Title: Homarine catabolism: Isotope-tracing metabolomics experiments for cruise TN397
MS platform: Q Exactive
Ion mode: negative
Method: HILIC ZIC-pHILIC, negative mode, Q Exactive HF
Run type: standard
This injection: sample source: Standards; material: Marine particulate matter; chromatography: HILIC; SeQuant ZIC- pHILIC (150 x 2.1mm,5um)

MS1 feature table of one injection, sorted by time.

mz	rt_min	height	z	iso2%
84.0080	0.08	4.2e5	-	-
112.9982	0.08	2.9e5	-	-
97.0033	0.08	2.6e5	-	-
88.0029	0.08	2.6e5	-	-
126.0187	0.08	2.4e5	-	-
112.0030	0.08	2.2e5	-	-
99.0553	0.08	1.7e5	-	-
99.9247	0.08	1.5e5	-	-
115.0027	0.08	1.2e5	-	-
115.9197	0.08	1.2e5	-	-
140.0457	0.10	4.6e5	-	-
149.0461	0.10	4.5e5	-	-
100.0394	0.10	4.1e5	-	-
127.0503	0.10	4.1e5	-	-
166.0616	0.10	4.0e5	-	-
146.0352	0.10	4.0e5	-	-
133.0398	0.10	3.9e5	-	-
110.0237	0.10	3.9e5	-	-
162.0666	0.10	3.7e5	-	-
85.0396	0.10	3.6e5	-	-
89.0134	0.10	3.5e5	-	-
84.0193	0.10	3.5e5	-	-
161.0462	0.10	3.4e5	-	-
87.0189	0.10	3.2e5	-	-
112.0394	0.10	3.0e5	-	-
135.0303	0.10	2.9e5	-	-
134.8937	0.10	2.9e5	-	-
101.0346	0.10	2.9e5	-	-
135.0555	0.10	2.8e5	-	-
187.0622	0.10	2.8e5	-	-
178.0617	0.10	2.6e5	-	-
173.0463	0.10	2.6e5	-	-
189.0778	0.10	2.6e5	-	-
126.0299	0.10	2.6e5	-	-
128.0344	0.10	2.2e5	-	-
104.0244	0.10	2.1e5	-	-
176.0460	0.10	2.0e5	-	-
191.0571	0.10	2.0e5	-	-
137.0459	0.10	2.0e5	-	-
193.0729	0.10	1.9e5	-	-
154.0616	0.10	1.8e5	-	-
202.0732	0.10	1.7e5	-	-
96.0193	0.10	1.5e5	-	-
103.0390	0.10	1.5e5	-	-
165.0408	0.10	1.5e5	-	-
112.0506	0.10	1.5e5	-	-
174.0668	0.10	1.4e5	-	-
159.0305	0.10	1.4e5	-	-
115.0291	0.10	1.1e5	-	-
143.0354	0.10	9.9e4	-	-
112.0143	0.10	9.6e4	-	-
119.0354	0.10	9.3e4	-	-
146.0545	0.12	7.4e4	-	-
63.9914	0.15	1.4e5	-	-
93.0193	0.15	6.1e4	-	-
61.0367	0.16	7.8e4	-	-
62.9842	0.18	8.0e4	-	-
212.1316	0.18	3.9e4	-	-
136.8908	0.20	7.8e4	-	-
283.6374	0.20	4.4e4	-	-
91.0210	0.21	3.0e5	-	-
273.0768	0.21	5.8e4	-	-
201.0889	0.21	4.7e4	-	-
61.0046	0.24	6.1e4	-	-
215.0096	0.26	4.3e4	-	-
61.0270	0.29	1.2e5	-	-
239.1401	0.29	7.4e4	-	-
157.0114	0.29	5.3e4	-	-
228.0886	0.29	4.8e4	-	-
131.0434	0.29	4.6e4	-	-
227.2017	0.29	3.9e4	-	-
61.0431	0.31	5.6e4	-	-
214.0806	0.32	1.1e5	-	-
149.0825	0.32	5.6e4	-	-
107.0492	0.35	4.0e4	-	-
122.0350	0.38	4.3e5	-	-
147.0304	0.38	9.5e4	-	-
188.0573	0.38	8.3e4	-	-
117.0911	0.38	7.9e4	-	-
146.0464	0.38	6.3e4	-	-
196.0625	0.38	6.0e4	-	-
227.1049	0.38	5.8e4	-	-
158.0353	0.38	5.3e4	-	-
137.0711	0.38	5.1e4	-	-
189.0891	0.38	3.9e4	-	-
203.0933	0.40	7.9e4	-	-
199.1701	0.40	5.8e4	-	-
154.0614	0.40	5.7e4	-	-
134.0462	0.46	4.0e4	-	-
61.0175	0.48	4.2e5	-	-
114.9350	0.48	7.7e4	-	-
238.1276	0.48	5.8e4	-	-
222.9701	0.48	3.8e4	-	-
293.1765	0.49	5.9e4	-	-
206.0464	0.49	4.8e4	-	-
243.0999	0.51	5.3e4	-	-
123.0302	0.51	5.3e4	-	-
227.0577	0.51	4.1e4	-	-
96.0556	0.52	3.1e5	-	-
61.1154	0.52	2.4e5	-	-
92.0324	0.52	1.2e5	-	-
96.0444	0.52	6.6e4	-	-
151.0505	0.52	5.9e4	-	-
200.0575	0.52	5.9e4	-	-
149.0542	0.52	4.2e4	-	-
95.9750	0.54	7.5e4	-	-
61.9982	0.56	1.2e5	-	-
221.1546	0.56	6.9e4	-	-
180.0772	0.56	6.2e4	-	-
164.0652	0.56	4.8e4	-	-
123.9773	0.56	4.8e4	-	-
114.0550	0.56	4.7e4	-	-
116.9335	0.57	4.1e4	-	-
128.0344	0.59	5.5e4	-	-
91.0389	0.59	4.4e4	-	-
61.0270	0.62	9.4e4	-	-
239.1129	0.62	4.5e4	-	-
136.8908	0.62	3.8e4	-	-
103.0390	0.62	3.8e4	-	-
238.1277	0.65	5.4e4	-	-
157.0114	0.65	4.6e4	-	-
119.0603	0.68	1.4e5	-	-
148.0621	0.68	1.3e5	-	-
61.0050	0.68	7.3e4	-	-
228.0889	0.69	8.4e4	-	-
93.0447	0.69	7.5e4	-	-
116.0343	0.69	5.9e4	-	-
147.0556	0.69	5.7e4	-	-
80.0106	0.69	4.7e4	-	-
148.0702	0.69	4.3e4	-	-
187.0620	0.71	1.4e5	-	-
213.0892	0.71	1.1e5	-	-
117.0448	0.71	9.9e4	-	-
94.0399	0.71	9.5e4	-	-
196.0625	0.71	8.9e4	-	-
199.0735	0.71	8.7e4	-	-
134.0588	0.71	7.9e4	-	-
99.0553	0.71	6.9e4	-	-
114.9351	0.71	5.9e4	-	-
96.0192	0.71	5.7e4	-	-
85.0032	0.71	5.6e4	-	-
205.0728	0.71	5.0e4	-	-
112.9845	0.71	4.6e4	-	-
149.0542	0.71	4.2e4	-	-
132.0194	0.71	4.0e4	-	-
227.1049	0.71	3.8e4	-	-
61.0174	0.72	4.6e5	-	-
126.0299	0.72	7.1e4	-	-
82.9599	0.72	5.2e4	-	-
180.0774	0.72	3.8e4	-	-
103.0291	0.74	5.1e4	-	-
152.0822	0.74	3.9e4	-	-
117.0197	0.75	9.1e4	-	-
93.0196	0.75	7.6e4	-	-
123.0303	0.75	6.3e4	-	-
68.0243	0.75	6.1e4	-	-
164.0570	0.75	5.8e4	-	-
103.0390	0.75	5.5e4	-	-
178.0728	0.75	4.8e4	-	-
473.2828	0.80	3.9e4	-	-
83.0433	0.82	6.8e4	-	-
97.0033	0.82	4.1e4	-	-
93.0277	0.83	5.5e4	-	-
311.1690	0.83	4.1e4	-	-
226.9938	0.83	3.9e4	-	-
114.9350	0.85	6.4e4	-	-
227.1048	0.85	6.2e4	-	-
74.9927	0.85	5.5e4	-	-
224.0942	0.85	4.1e4	-	-
144.0559	0.86	3.1e5	-	-
210.0784	0.86	8.2e4	-	-
293.1764	0.86	7.2e4	-	-
91.0389	0.86	6.0e4	-	-
170.9963	0.88	5.9e4	-	-
221.1544	0.88	4.8e4	-	-
146.9652	0.89	6.6e4	-	-
119.0479	0.91	4.2e4	-	-
96.0193	0.91	3.7e4	-	-
213.0892	0.92	7.9e4	-	-
61.0367	0.92	6.7e4	-	-
85.0032	0.92	5.8e4	-	-
104.0243	0.94	1.6e5	-	-
132.0387	0.94	5.7e4	-	-
114.9347	0.95	6.4e4	-	-
336.3279	0.97	7.0e4	-	-
166.0617	0.98	8.6e4	-	-
128.0344	0.98	5.5e4	-	-
61.0070	0.98	5.3e4	-	-
108.0445	0.98	5.0e4	-	-
214.0806	1.00	9.2e4	-	-
159.0305	1.01	6.2e4	-	-
115.0026	1.01	4.9e4	-	-
255.1000	1.03	4.5e4	-	-
213.0890	1.04	1.4e5	-	-
142.0402	1.04	1.0e5	-	-
211.0736	1.04	7.2e4	-	-
228.0698	1.04	6.6e4	-	-
103.0291	1.04	6.2e4	-	-
176.0573	1.06	5.9e4	-	-
237.0893	1.06	5.0e4	-	-
